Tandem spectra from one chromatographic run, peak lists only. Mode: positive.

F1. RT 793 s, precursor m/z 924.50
mz = np.array([908.1511, 909.3992, 909.6091, 910.2170, 910.6505, 910.8063, 911.7766, 911.9554, 912.1536, 912.6954, 913.4846, 913.9587, 914.5780, 914.7656])
intensity = np.array([40, 100, 42, 43, 95, 44, 40, 49, 61, 35, 90, 36, 35, 39])

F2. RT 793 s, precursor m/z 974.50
mz = np.array([366.1408, 657.2348, 969.1735, 970.5737, 970.7919, 971.0710, 971.5324, 971.9348, 972.0203, 972.1545, 972.3509, 972.7317, 972.8659, 974.4874])
intensity = np.array([58, 36, 78, 100, 40, 37, 47, 90, 90, 90, 43, 41, 53, 38])

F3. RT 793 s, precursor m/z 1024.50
mz = np.array([1005.0936, 1005.2971, 1005.4238, 1006.2748, 1006.5989, 1006.7230, 1006.9454, 1008.0591, 1008.1921, 1009.5743, 1009.8497, 1010.6414, 1011.1616, 1014.0250])
intensity = np.array([32, 30, 29, 25, 27, 51, 23, 24, 100, 56, 32, 34, 33, 33])

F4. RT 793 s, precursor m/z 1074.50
mz = np.array([204.0862, 366.1389, 657.2366, 1051.3466, 1051.5741, 1053.1514, 1067.1354])
intensity = np.array([55, 100, 78, 64, 82, 56, 69])

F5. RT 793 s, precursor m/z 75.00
mz = np.array([51.0201, 53.0007, 53.0382, 56.0503, 57.0314, 59.0484, 65.0371, 69.0452, 70.0679, 72.0799])
intensity = np.array([5, 18, 10, 7, 24, 100, 2, 8, 5, 5])

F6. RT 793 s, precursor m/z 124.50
mz = np.array([51.0222, 58.0653, 59.0480, 65.0375, 73.0634, 77.0371, 78.0321, 79.0540, 91.0522, 107.0499, 109.0097, 118.0850, 121.0262, 122.0894])
intensity = np.array([17, 67, 76, 43, 23, 38, 18, 25, 18, 18, 23, 100, 21, 45])

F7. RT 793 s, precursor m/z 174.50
mz = np.array([105.0682, 117.0656, 132.0814, 135.0464, 135.0877, 135.1052, 149.0229, 152.0589, 152.1390, 153.1281, 156.0783, 159.0848, 163.0366, 163.0785])
intensity = np.array([41, 40, 34, 43, 39, 36, 100, 35, 42, 33, 33, 35, 47, 54])

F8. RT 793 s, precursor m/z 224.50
mz = np.array([55.0544, 67.0551, 81.0703, 83.0850, 95.0859, 109.1019, 133.1028, 149.0233, 159.0682, 175.1481, 193.1604, 205.1575, 211.1712, 217.1092])
intensity = np.array([28, 34, 44, 30, 93, 48, 30, 89, 35, 100, 35, 54, 68, 51])

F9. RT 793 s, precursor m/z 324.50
mz = np.array([85.0290, 112.8968, 179.1055, 257.1751, 268.1402, 270.1817, 291.2129, 307.2481, 314.1447, 315.1386, 316.2495, 317.2503, 318.2791, 320.2946])
intensity = np.array([34, 9, 14, 13, 8, 8, 10, 8, 10, 30, 100, 23, 10, 11])

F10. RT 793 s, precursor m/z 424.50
mz = np.array([198.0303, 307.2458, 339.2679, 353.2515, 389.2636, 407.2884, 409.3521, 411.3011, 413.3061, 414.3037, 415.3063, 416.3186, 420.3501, 421.2122])
intensity = np.array([11, 8, 14, 14, 9, 9, 7, 7, 7, 100, 25, 14, 10, 9])

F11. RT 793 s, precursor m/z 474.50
mz = np.array([207.0337, 341.0211, 342.0232, 429.0915, 430.0925, 431.0885, 445.1250, 446.1197, 454.2909, 459.1754, 460.0866, 468.2797, 470.2622, 471.2707])
intensity = np.array([38, 100, 30, 91, 41, 42, 65, 37, 43, 30, 35, 30, 66, 32])

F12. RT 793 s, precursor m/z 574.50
mz = np.array([341.1099, 359.1223, 381.1067, 454.2873, 470.2677, 471.2744, 511.1995, 512.2051, 529.2122, 548.2140, 551.3026, 565.2281, 566.2429, 568.2379])
intensity = np.array([32, 46, 32, 27, 80, 26, 31, 17, 47, 18, 19, 100, 28, 23])

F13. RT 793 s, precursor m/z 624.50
mz = np.array([345.1412, 355.0663, 397.0814, 398.0808, 415.3213, 416.3231, 603.1831, 604.1838, 605.1879, 606.1899, 608.2004, 610.1797, 611.1844, 612.1865])
intensity = np.array([21, 41, 100, 21, 42, 20, 61, 19, 21, 32, 17, 86, 23, 33])

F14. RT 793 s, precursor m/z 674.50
mz = np.array([299.1399, 315.1028, 429.1687, 511.2029, 529.2170, 629.2238, 647.2357, 657.2421, 658.2401, 665.2488, 665.3292, 666.2501, 666.3371, 669.1918])
intensity = np.array([23, 30, 40, 26, 38, 28, 36, 49, 30, 28, 100, 21, 40, 22])

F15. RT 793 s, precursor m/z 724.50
mz = np.array([86.0951, 120.0817, 159.0931, 311.0181, 515.1127, 517.1387, 703.2000, 703.2563, 714.2092, 715.2107, 719.2412, 720.2413, 721.2129, 722.1974])
intensity = np.array([29, 38, 25, 28, 32, 25, 33, 23, 65, 25, 66, 47, 100, 63])

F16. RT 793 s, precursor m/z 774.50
mz = np.array([70.0651, 86.0969, 120.0802, 129.1041, 130.0652, 159.0926, 751.3557, 758.2280, 759.4430, 762.9029, 763.2301, 763.4076, 766.5421, 769.8964])
intensity = np.array([39, 63, 78, 69, 38, 100, 35, 43, 46, 88, 41, 71, 40, 34])

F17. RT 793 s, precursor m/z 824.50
mz = np.array([70.0636, 86.0944, 120.0801, 129.1020, 130.0635, 159.0931, 762.9080, 763.4161, 778.4094, 796.4075, 804.4467, 805.3018, 809.0635, 812.4596])
intensity = np.array([54, 78, 100, 97, 45, 100, 56, 49, 43, 43, 49, 40, 49, 64])

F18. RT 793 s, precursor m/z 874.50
mz = np.array([86.0967, 120.0812, 129.1028, 159.0923, 851.4429, 854.3378, 855.0571, 855.5162, 856.7131, 856.8502, 858.0762, 859.4484, 861.4315, 863.9919])
intensity = np.array([52, 82, 84, 75, 50, 66, 53, 100, 56, 73, 63, 62, 57, 50])

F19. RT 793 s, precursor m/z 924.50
mz = np.array([159.0934, 908.1251, 909.3625, 909.5679, 909.9914, 910.7170, 911.9708, 912.0917, 912.4823, 913.2775, 913.4666, 914.3338, 915.4006, 917.4876])
intensity = np.array([29, 37, 100, 36, 37, 71, 41, 46, 36, 53, 36, 30, 39, 30])

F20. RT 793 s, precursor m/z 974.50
mz = np.array([120.0808, 366.1425, 657.2388, 965.5496, 969.3383, 970.5543, 970.7124, 970.8058, 971.3315, 971.5458, 971.7134, 972.0846, 972.7506, 972.9119])
intensity = np.array([19, 21, 18, 20, 19, 27, 19, 23, 19, 18, 19, 100, 43, 28])

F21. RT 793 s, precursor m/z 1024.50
mz = np.array([366.1367, 1005.3417, 1006.1972, 1006.6509, 1006.7810, 1006.8950, 1007.5006, 1008.2037, 1008.3319, 1009.0218, 1009.5461, 1009.7101, 1011.1075, 1012.0347])
intensity = np.array([35, 100, 45, 58, 60, 32, 33, 88, 47, 32, 94, 31, 36, 39])

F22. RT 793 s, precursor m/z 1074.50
mz = np.array([204.0854, 366.1407, 657.2380, 1051.6613, 1052.4434, 1052.9243, 1053.3038, 1064.5215])
intensity = np.array([52, 92, 100, 62, 47, 72, 48, 53])

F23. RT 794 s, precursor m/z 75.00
mz = np.array([51.0235, 52.0260, 53.0003, 53.0364, 56.0486, 58.0358, 59.0479, 60.0470, 60.0777, 61.0367, 61.0527, 69.0427, 70.0638, 72.0413])
intensity = np.array([4, 5, 15, 9, 4, 6, 100, 14, 9, 13, 6, 6, 6, 8])

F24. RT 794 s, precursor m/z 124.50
mz = np.array([58.0654, 59.0491, 59.0732, 60.0424, 65.0401, 72.0797, 73.0642, 77.0384, 84.9604, 114.0943, 118.0865, 119.0860, 121.0325, 122.0997])
intensity = np.array([26, 44, 21, 10, 35, 18, 20, 18, 12, 10, 100, 9, 14, 9])

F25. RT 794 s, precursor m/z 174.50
mz = np.array([55.0554, 79.0519, 84.9599, 91.0555, 105.0703, 107.0478, 107.0797, 115.0545, 117.0612, 127.0435, 135.0447, 149.0240, 152.0620, 171.1215])
intensity = np.array([38, 43, 66, 52, 45, 42, 76, 77, 44, 39, 69, 71, 100, 41])

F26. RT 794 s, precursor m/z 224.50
mz = np.array([55.0536, 67.0538, 81.0701, 93.0698, 95.0859, 109.1017, 149.0217, 175.1475, 181.0796, 193.1585, 205.1577, 211.1681, 219.1710, 220.1825])
intensity = np.array([32, 34, 33, 23, 55, 29, 65, 72, 24, 46, 100, 29, 32, 31])

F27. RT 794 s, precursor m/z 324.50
mz = np.array([85.0287, 112.8957, 179.1087, 257.1748, 269.1793, 291.2159, 293.2117, 307.2603, 311.1572, 314.1461, 315.1356, 316.2495, 317.2515, 318.2771])
intensity = np.array([26, 10, 18, 16, 8, 16, 10, 10, 8, 11, 40, 100, 18, 16])

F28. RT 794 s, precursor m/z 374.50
mz = np.array([129.0557, 149.0232, 213.1607, 215.1217, 267.0010, 335.2336, 355.0730, 357.0644, 360.3022, 361.1652, 369.1951, 370.2342, 371.1110, 372.2375])
intensity = np.array([20, 100, 19, 19, 51, 29, 74, 19, 25, 21, 28, 20, 35, 21])

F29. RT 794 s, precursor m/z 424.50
mz = np.array([185.1214, 293.1827, 295.1099, 321.2550, 339.2686, 353.2483, 389.2750, 403.2819, 413.2765, 414.3040, 415.3071, 416.3192, 418.2955, 419.1689])
intensity = np.array([10, 8, 7, 10, 17, 16, 7, 8, 8, 100, 31, 11, 7, 9])

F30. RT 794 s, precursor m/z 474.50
mz = np.array([221.0822, 341.0177, 342.0159, 429.0869, 430.0907, 445.1218, 446.1209, 447.1186, 453.1971, 454.2921, 464.2823, 468.2704, 470.2688, 471.2638])
intensity = np.array([30, 100, 31, 53, 34, 59, 39, 38, 28, 38, 29, 28, 52, 28])

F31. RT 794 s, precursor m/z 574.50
mz = np.array([341.1135, 359.1198, 381.1053, 449.1599, 454.2951, 470.2628, 471.2735, 511.1976, 529.2108, 530.2213, 547.2133, 565.2264, 566.2295, 568.2392])
intensity = np.array([37, 69, 33, 29, 30, 86, 33, 42, 69, 27, 28, 100, 37, 27])

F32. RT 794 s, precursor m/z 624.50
mz = np.array([174.8867, 345.1425, 355.0703, 397.0793, 397.3106, 398.0856, 415.3183, 433.3278, 603.1815, 604.1821, 606.1877, 610.1779, 611.1887, 612.1821])
intensity = np.array([20, 17, 49, 100, 17, 25, 54, 16, 82, 33, 32, 78, 34, 31])

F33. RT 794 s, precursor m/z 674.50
mz = np.array([299.1410, 429.1716, 529.2067, 547.2156, 587.2151, 629.2183, 631.2410, 647.2217, 653.3942, 657.2429, 665.2539, 665.3243, 666.3324, 669.1942])
intensity = np.array([61, 56, 61, 40, 42, 68, 41, 50, 55, 68, 78, 100, 52, 48])

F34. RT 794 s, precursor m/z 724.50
mz = np.array([120.0807, 159.0913, 515.1065, 703.2092, 703.2975, 704.2422, 714.2030, 715.2153, 715.3820, 717.3817, 719.2349, 720.2460, 721.2177, 722.2242])
intensity = np.array([26, 26, 48, 50, 31, 54, 46, 28, 25, 30, 49, 35, 100, 28])

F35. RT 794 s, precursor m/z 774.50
mz = np.array([70.0641, 86.0960, 120.0816, 129.1028, 130.0642, 159.0937, 678.3434, 683.8627, 740.4032, 758.3936, 759.4233, 762.9054, 763.4216, 768.4267])
intensity = np.array([48, 54, 100, 65, 35, 90, 43, 36, 35, 47, 42, 37, 52, 50])

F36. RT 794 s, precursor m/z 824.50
mz = np.array([70.0653, 86.0968, 120.0815, 129.1021, 159.0936, 762.8985, 763.4093, 783.4187, 805.5977, 809.0272, 811.4517, 811.6222, 815.4504, 821.7841])
intensity = np.array([39, 74, 100, 81, 85, 41, 39, 37, 38, 51, 54, 37, 41, 40])

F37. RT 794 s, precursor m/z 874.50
mz = np.array([86.0964, 120.0805, 129.1025, 159.0931, 854.4528, 855.4587, 855.6362, 856.8389, 858.0926, 858.6992, 859.1754, 862.4471, 863.7037, 864.5056])
intensity = np.array([41, 68, 55, 52, 81, 44, 52, 100, 37, 38, 43, 35, 45, 39])

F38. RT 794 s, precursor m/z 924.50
mz = np.array([120.0805, 908.2390, 909.2567, 909.4445, 910.6590, 910.9342, 911.9706, 912.1068, 912.5049, 912.8357, 913.2280, 913.3693, 913.4945, 915.4752])
intensity = np.array([58, 65, 80, 100, 100, 91, 53, 62, 50, 56, 54, 62, 60, 55])

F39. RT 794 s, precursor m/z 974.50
mz = np.array([120.0799, 204.0875, 366.1416, 965.1972, 969.0287, 969.3047, 970.6199, 970.7527, 970.8987, 971.5990, 971.9228, 972.0417, 972.1841, 972.9311])
intensity = np.array([31, 30, 40, 31, 36, 32, 64, 29, 31, 49, 44, 100, 33, 44])

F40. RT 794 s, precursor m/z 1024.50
mz = np.array([1004.0420, 1005.1802, 1006.5220, 1006.7044, 1006.8413, 1007.8746, 1008.0587, 1008.1642, 1008.2799, 1009.0853, 1009.5285, 1009.6410, 1011.1859, 1011.9337])
intensity = np.array([37, 57, 41, 60, 49, 34, 55, 51, 39, 43, 32, 46, 100, 33])

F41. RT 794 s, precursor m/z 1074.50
mz = np.array([204.0891, 366.1411, 657.2308, 1051.0883, 1051.4193, 1051.7126, 1054.8058, 1060.8955, 1062.5466, 1065.2812, 1068.5719, 1071.1311])
intensity = np.array([46, 69, 100, 52, 83, 47, 45, 55, 47, 49, 55, 57])

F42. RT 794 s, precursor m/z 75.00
mz = np.array([50.0140, 51.0234, 53.0015, 53.0367, 55.0419, 56.0465, 59.0487, 60.0461, 60.0806, 61.0340, 65.0366, 69.0457, 70.0635, 72.0806])
intensity = np.array([5, 5, 16, 3, 3, 9, 100, 5, 9, 11, 9, 4, 4, 5])

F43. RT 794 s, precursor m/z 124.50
mz = np.array([58.0658, 59.0488, 59.0740, 65.0387, 72.0811, 73.0632, 77.0402, 79.0553, 91.0551, 93.0606, 95.0534, 114.0911, 118.0882, 121.0284])
intensity = np.array([53, 58, 15, 30, 43, 20, 15, 16, 20, 20, 15, 16, 100, 32])

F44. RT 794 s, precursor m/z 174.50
mz = np.array([73.0621, 84.9582, 91.0529, 105.0714, 117.0682, 121.0317, 123.0791, 128.0622, 135.0467, 135.0899, 149.0263, 157.0817, 163.0400, 165.0682])
intensity = np.array([72, 68, 86, 92, 80, 67, 58, 60, 83, 71, 100, 98, 88, 95])

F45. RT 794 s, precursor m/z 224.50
mz = np.array([55.0534, 67.0540, 69.0699, 81.0700, 95.0848, 109.1027, 119.0851, 133.1011, 149.0225, 175.1480, 193.1604, 205.1594, 211.1700, 220.1799])
intensity = np.array([25, 37, 21, 31, 60, 41, 23, 29, 57, 100, 56, 87, 57, 37])

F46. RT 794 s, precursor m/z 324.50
mz = np.array([85.0288, 157.1228, 179.1054, 257.1722, 291.2200, 293.2035, 314.1426, 315.1368, 316.1513, 316.2458, 317.2528, 318.2767, 319.2741, 320.2940])
intensity = np.array([27, 11, 22, 13, 19, 9, 11, 24, 12, 100, 19, 18, 8, 15])

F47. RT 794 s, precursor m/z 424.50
mz = np.array([198.0304, 201.1632, 339.2659, 353.2513, 389.2697, 403.2316, 407.2855, 409.1663, 410.1927, 413.1628, 414.2996, 415.3022, 416.3147, 422.1288])
intensity = np.array([9, 6, 15, 13, 8, 7, 8, 6, 7, 6, 100, 33, 9, 8])

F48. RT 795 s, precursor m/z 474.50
mz = np.array([147.0652, 221.0824, 341.0183, 429.0883, 430.0943, 443.2816, 445.1223, 446.1244, 454.2935, 460.0857, 462.0934, 468.2772, 470.2679, 471.2778])
intensity = np.array([28, 28, 100, 82, 34, 27, 100, 27, 67, 31, 31, 37, 87, 38])

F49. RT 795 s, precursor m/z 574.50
mz = np.array([341.1175, 359.1252, 381.1064, 454.2962, 470.2665, 471.2707, 511.1987, 512.2010, 529.2026, 530.2172, 547.2170, 564.3586, 565.2308, 566.2339])
intensity = np.array([38, 71, 22, 31, 83, 22, 53, 23, 84, 20, 30, 21, 100, 37])

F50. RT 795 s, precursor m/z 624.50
mz = np.array([345.1444, 355.0708, 356.0783, 397.0794, 398.0823, 415.3199, 603.1883, 604.1945, 606.1911, 607.2066, 609.1890, 610.1849, 611.1932, 612.1860])
intensity = np.array([20, 38, 21, 100, 21, 56, 79, 26, 34, 21, 26, 76, 38, 33])

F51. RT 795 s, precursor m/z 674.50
mz = np.array([299.1360, 429.1670, 511.1995, 529.2075, 587.2232, 629.2267, 647.2310, 653.3781, 657.2277, 658.2410, 665.2527, 665.3210, 666.3253, 667.3488])
intensity = np.array([33, 35, 30, 45, 29, 35, 37, 28, 65, 41, 45, 100, 49, 39])

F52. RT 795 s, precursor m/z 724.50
mz = np.array([86.0952, 120.0800, 311.0123, 515.1139, 517.1232, 701.2451, 701.3681, 703.1984, 704.2168, 714.2041, 719.2381, 720.2466, 721.2113, 722.2159])
intensity = np.array([25, 30, 27, 29, 27, 27, 28, 35, 32, 56, 61, 46, 100, 50])

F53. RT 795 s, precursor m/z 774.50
mz = np.array([70.0635, 86.0951, 120.0796, 129.1006, 136.0740, 159.0895, 704.3849, 719.3859, 729.3735, 758.2290, 762.9060, 763.4019, 764.7295, 772.4294])
intensity = np.array([52, 58, 82, 70, 35, 100, 31, 34, 29, 42, 67, 56, 32, 32])

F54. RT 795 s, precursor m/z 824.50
mz = np.array([70.0657, 86.0971, 120.0811, 129.1017, 130.0609, 159.0907, 762.8970, 763.4028, 804.4205, 807.8387, 811.3873, 811.5155, 822.4437, 822.9271])
intensity = np.array([39, 60, 100, 77, 40, 80, 45, 54, 52, 47, 42, 49, 40, 42])

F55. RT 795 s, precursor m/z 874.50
mz = np.array([86.0952, 120.0796, 129.1006, 159.0910, 853.1772, 854.3969, 854.9879, 855.5261, 855.6559, 856.3016, 856.9794, 857.4717, 857.8457, 860.4639])
intensity = np.array([80, 100, 94, 99, 64, 76, 59, 78, 73, 63, 94, 69, 83, 62])

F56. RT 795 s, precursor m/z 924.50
mz = np.array([120.0792, 129.1006, 909.3922, 909.4907, 909.9767, 910.1649, 910.6635, 910.7883, 911.4466, 911.9487, 912.4663, 913.3253, 914.6927, 915.4459])
intensity = np.array([55, 47, 81, 76, 44, 46, 100, 83, 54, 67, 45, 61, 57, 73])

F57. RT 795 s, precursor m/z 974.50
mz = np.array([204.0873, 366.1377, 416.2099, 657.2342, 968.5842, 969.2921, 970.5535, 970.7412, 971.4557, 971.9624, 972.0757, 972.1768, 972.5288, 972.8157])
intensity = np.array([28, 40, 31, 34, 34, 33, 56, 28, 36, 100, 49, 51, 40, 39])

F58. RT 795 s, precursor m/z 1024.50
mz = np.array([1004.6078, 1005.2692, 1006.6375, 1006.7898, 1006.8934, 1007.5175, 1008.0721, 1008.2163, 1008.4586, 1009.1266, 1009.5381, 1009.6436, 1010.5449, 1011.5679])
intensity = np.array([54, 66, 85, 100, 48, 54, 53, 93, 54, 63, 70, 66, 67, 51])

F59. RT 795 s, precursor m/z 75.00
mz = np.array([50.0159, 51.0226, 53.0017, 53.0366, 56.0492, 59.0490, 60.0504, 60.0793, 61.0288, 65.0398, 69.0446, 70.0664, 72.0798])
intensity = np.array([1, 3, 21, 11, 3, 100, 8, 3, 18, 8, 13, 5, 5])

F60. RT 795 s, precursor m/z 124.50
mz = np.array([56.0483, 58.0656, 59.0495, 65.0396, 72.0818, 73.0649, 93.0561, 103.0593, 107.0823, 111.0811, 118.0867, 119.0882, 121.0277, 122.0947])
intensity = np.array([16, 67, 72, 38, 28, 31, 15, 16, 27, 31, 100, 29, 50, 35])

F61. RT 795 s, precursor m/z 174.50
mz = np.array([55.0542, 77.0359, 84.9585, 91.0535, 105.0695, 107.0492, 115.0517, 135.0434, 149.0196, 152.1436, 155.1052, 159.0929, 170.0988, 171.1470])
intensity = np.array([50, 65, 81, 52, 73, 67, 56, 100, 92, 52, 63, 53, 57, 63])

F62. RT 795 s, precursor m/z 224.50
mz = np.array([55.0531, 67.0528, 81.0690, 95.0842, 109.0980, 133.0986, 149.0221, 165.0499, 175.1478, 193.1566, 205.1577, 211.1631, 217.1071, 220.1804])
intensity = np.array([28, 38, 40, 75, 36, 28, 59, 24, 100, 57, 64, 44, 33, 29])

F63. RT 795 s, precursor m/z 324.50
mz = np.array([85.0291, 112.8969, 179.1081, 257.1747, 277.2208, 291.2157, 296.1147, 313.1979, 314.1543, 315.1397, 316.1395, 316.2500, 317.2572, 318.2729])
intensity = np.array([31, 14, 23, 10, 11, 17, 11, 12, 13, 33, 18, 100, 21, 13])

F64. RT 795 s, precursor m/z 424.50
mz = np.array([112.8944, 185.1196, 198.0305, 201.1596, 321.2557, 339.2646, 340.2740, 353.2461, 389.2715, 405.1681, 413.2163, 414.2983, 415.3046, 416.3086])
intensity = np.array([8, 13, 16, 8, 18, 20, 8, 11, 10, 8, 8, 100, 38, 9])

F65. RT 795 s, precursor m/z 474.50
mz = np.array([221.0837, 341.0166, 343.0110, 414.2975, 429.0863, 430.0858, 445.1141, 446.1195, 453.2367, 454.2924, 460.0851, 468.2736, 470.2655, 471.2598])
intensity = np.array([35, 70, 31, 28, 43, 29, 85, 56, 37, 47, 32, 43, 100, 39])

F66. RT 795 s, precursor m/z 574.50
mz = np.array([207.1129, 341.1152, 359.1252, 381.1064, 454.2997, 470.2679, 511.1989, 512.2011, 529.2131, 530.2109, 547.2235, 548.2137, 565.2337, 566.2333])
intensity = np.array([30, 47, 85, 24, 27, 67, 56, 24, 87, 24, 25, 29, 100, 46])

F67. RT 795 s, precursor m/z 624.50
mz = np.array([299.1368, 355.0677, 397.0791, 398.0844, 399.0885, 415.3156, 565.2615, 603.1901, 604.1886, 605.1973, 606.1832, 610.1818, 611.1921, 612.1915])
intensity = np.array([12, 28, 100, 18, 16, 19, 9, 66, 31, 10, 43, 36, 23, 19])

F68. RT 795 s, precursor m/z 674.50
mz = np.array([429.1640, 511.1988, 529.2025, 547.2167, 629.2178, 647.2440, 649.2443, 651.3455, 657.2374, 659.2496, 663.2828, 665.3259, 666.3332, 667.3269])
intensity = np.array([31, 23, 31, 21, 27, 29, 22, 42, 53, 20, 33, 100, 32, 35])

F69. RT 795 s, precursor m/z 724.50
mz = np.array([120.0805, 159.0903, 499.1120, 515.1140, 701.2205, 702.2239, 703.2482, 705.2804, 714.2045, 716.2222, 719.2255, 720.2360, 721.2031, 722.2128])
intensity = np.array([33, 29, 22, 41, 22, 24, 55, 38, 56, 33, 100, 31, 67, 32])

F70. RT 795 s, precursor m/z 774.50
mz = np.array([70.0654, 86.0957, 120.0805, 129.1011, 159.0910, 675.3603, 683.8699, 696.3798, 758.2163, 761.3930, 762.8942, 763.4057, 766.4729, 767.4391])
intensity = np.array([48, 58, 100, 65, 84, 38, 43, 39, 36, 36, 72, 95, 47, 60])

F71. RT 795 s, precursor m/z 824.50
mz = np.array([70.0654, 86.0968, 120.0806, 129.1032, 159.0908, 683.8707, 762.9097, 763.4039, 804.4258, 805.6137, 808.5412, 809.4318, 815.4424, 817.4357])
intensity = np.array([42, 65, 100, 82, 78, 39, 39, 39, 52, 37, 36, 46, 44, 37])

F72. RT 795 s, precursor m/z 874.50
mz = np.array([86.0947, 120.0794, 129.1010, 159.0903, 762.9035, 763.4036, 854.2779, 854.4105, 855.6189, 855.7460, 856.7744, 858.0056, 858.4753, 858.6425])
intensity = np.array([60, 100, 78, 57, 47, 54, 50, 73, 44, 44, 51, 80, 45, 43])

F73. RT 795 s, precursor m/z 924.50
mz = np.array([120.0795, 909.2847, 909.4537, 910.2181, 910.5114, 910.6844, 910.8143, 911.5285, 911.8950, 912.0112, 912.1888, 913.3770, 913.5410, 914.7568])
intensity = np.array([45, 50, 78, 47, 44, 100, 57, 73, 52, 62, 44, 67, 60, 79])

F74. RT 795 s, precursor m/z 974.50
mz = np.array([120.0802, 366.1398, 416.2147, 657.2280, 970.5363, 970.7122, 971.1497, 971.4456, 971.8788, 971.9966, 972.1045, 972.2202, 972.4800, 972.8449])
intensity = np.array([32, 42, 47, 40, 90, 36, 38, 42, 64, 61, 79, 100, 43, 60])

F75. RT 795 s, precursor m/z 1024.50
mz = np.array([1003.7974, 1004.9030, 1005.1766, 1006.5353, 1006.6883, 1006.9094, 1007.5266, 1008.1633, 1009.0955, 1009.5400, 1010.9612, 1011.0611, 1011.2094, 1014.0569])
intensity = np.array([47, 35, 73, 42, 62, 50, 77, 100, 35, 79, 35, 41, 61, 44])

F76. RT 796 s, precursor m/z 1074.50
mz = np.array([204.0886, 366.1413, 657.2338, 1051.1394, 1051.5537, 1052.2778, 1053.0023, 1056.8634, 1062.1584, 1067.9275])
intensity = np.array([68, 100, 69, 69, 81, 71, 80, 69, 75, 74])

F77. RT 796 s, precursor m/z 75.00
mz = np.array([50.0179, 51.0246, 53.0039, 53.0392, 55.0529, 57.0738, 59.0494, 60.0463, 60.0806, 61.0339, 67.0535, 69.0450, 72.0813, 73.0651])
intensity = np.array([4, 6, 12, 8, 7, 6, 100, 10, 5, 17, 3, 20, 6, 5])

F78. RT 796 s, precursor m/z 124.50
mz = np.array([58.0645, 59.0494, 59.0696, 60.0447, 65.0379, 72.0818, 73.0652, 77.0367, 84.0444, 91.0509, 108.0806, 117.0480, 118.0870, 121.0281])
intensity = np.array([50, 67, 18, 11, 33, 11, 35, 26, 12, 15, 40, 16, 100, 12])

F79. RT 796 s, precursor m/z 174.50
mz = np.array([112.8922, 117.0663, 121.0763, 124.0747, 130.0667, 135.0417, 135.1103, 149.0232, 149.1301, 152.0626, 153.0638, 162.1116, 163.0370, 167.1008])
intensity = np.array([42, 38, 36, 37, 38, 62, 52, 100, 40, 37, 54, 40, 51, 39])

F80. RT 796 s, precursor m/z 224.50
mz = np.array([55.0543, 67.0545, 69.0694, 81.0702, 83.0853, 95.0865, 109.1028, 121.1011, 133.1021, 149.0247, 175.1492, 193.1598, 205.1597, 211.1722])
intensity = np.array([36, 36, 33, 33, 23, 59, 44, 22, 32, 49, 100, 75, 58, 66])

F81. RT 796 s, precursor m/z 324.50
mz = np.array([85.0285, 112.8954, 179.1059, 257.1807, 281.1864, 291.2188, 301.1537, 315.1362, 316.1424, 316.2502, 317.2458, 318.2835, 319.2766, 321.2888])
intensity = np.array([23, 20, 18, 22, 16, 23, 14, 40, 22, 100, 22, 14, 13, 13])

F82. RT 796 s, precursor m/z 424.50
mz = np.array([112.8944, 185.1183, 198.0317, 297.2448, 339.2686, 371.2601, 391.3696, 403.1689, 409.1877, 413.1745, 414.3022, 415.3022, 416.3178, 422.1295])
intensity = np.array([7, 14, 12, 7, 13, 9, 7, 8, 9, 9, 100, 29, 16, 8])

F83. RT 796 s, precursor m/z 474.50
mz = np.array([341.0182, 342.0212, 429.0899, 430.0832, 431.0839, 445.1187, 446.1209, 447.1191, 454.2852, 460.0834, 464.3089, 468.2768, 470.2625, 472.2961])
intensity = np.array([99, 52, 88, 29, 33, 100, 39, 38, 39, 36, 49, 39, 63, 32])

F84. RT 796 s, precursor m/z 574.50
mz = np.array([207.1159, 341.1139, 359.1260, 360.1305, 381.1097, 454.2977, 470.2684, 511.1946, 529.2089, 530.2239, 547.2258, 565.2299, 566.2377, 567.2388])
intensity = np.array([18, 36, 70, 17, 27, 18, 45, 53, 52, 16, 28, 100, 39, 15])

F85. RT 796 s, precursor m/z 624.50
mz = np.array([345.1458, 355.0707, 356.0763, 397.0817, 398.0840, 399.0912, 415.3225, 603.1871, 604.1955, 605.1894, 606.1973, 610.1828, 611.1895, 612.1829])
intensity = np.array([14, 31, 11, 100, 21, 15, 25, 68, 30, 14, 31, 31, 27, 16])

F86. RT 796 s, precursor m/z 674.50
mz = np.array([429.1686, 464.2812, 529.2090, 629.2314, 647.2407, 651.3508, 653.3790, 657.2286, 663.2834, 665.2469, 665.3326, 666.3413, 668.3361, 669.1931])
intensity = np.array([51, 26, 42, 40, 30, 50, 37, 76, 45, 49, 100, 30, 27, 27])

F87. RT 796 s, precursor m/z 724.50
mz = np.array([86.0961, 120.0804, 129.1022, 159.0922, 499.1156, 515.1047, 701.2206, 703.2327, 705.3490, 714.2114, 719.2383, 720.2349, 721.2141, 722.2133])
intensity = np.array([35, 44, 33, 41, 33, 37, 39, 33, 36, 67, 80, 36, 100, 47])

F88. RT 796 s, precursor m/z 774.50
mz = np.array([70.0648, 86.0968, 120.0807, 129.1011, 130.0615, 159.0908, 231.1033, 240.1372, 755.3992, 762.9098, 763.1512, 763.4074, 767.6644, 770.4211])
intensity = np.array([51, 68, 99, 69, 36, 100, 35, 34, 42, 43, 36, 56, 39, 35])

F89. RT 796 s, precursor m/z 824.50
mz = np.array([70.0656, 86.0973, 120.0806, 129.1018, 159.0920, 704.3766, 763.3975, 792.4302, 804.2945, 805.6772, 807.9404, 809.3864, 810.9525, 820.3760])
intensity = np.array([38, 51, 90, 68, 100, 36, 49, 36, 33, 38, 35, 36, 46, 34])

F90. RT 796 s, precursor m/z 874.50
mz = np.array([86.0953, 120.0792, 129.1012, 159.0897, 851.9791, 853.4294, 853.9102, 854.3488, 855.5573, 857.4187, 859.2755, 862.4843, 862.6849, 863.7355])
intensity = np.array([48, 100, 58, 76, 46, 57, 42, 43, 59, 45, 45, 50, 45, 44])

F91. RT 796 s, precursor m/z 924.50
mz = np.array([907.8254, 907.9626, 909.3144, 909.5143, 909.6895, 910.6125, 910.7168, 911.4570, 911.9827, 912.1025, 913.3227, 913.4875, 913.9734, 914.5262])
intensity = np.array([40, 42, 77, 94, 46, 61, 100, 40, 64, 40, 44, 42, 54, 52])

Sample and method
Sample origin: Homo sapiens
MS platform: TripleTOF 5600+
Clinical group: NASH with hepatocellular carcinoma
Material: serum
Method: SWATH positive mode
Dataset: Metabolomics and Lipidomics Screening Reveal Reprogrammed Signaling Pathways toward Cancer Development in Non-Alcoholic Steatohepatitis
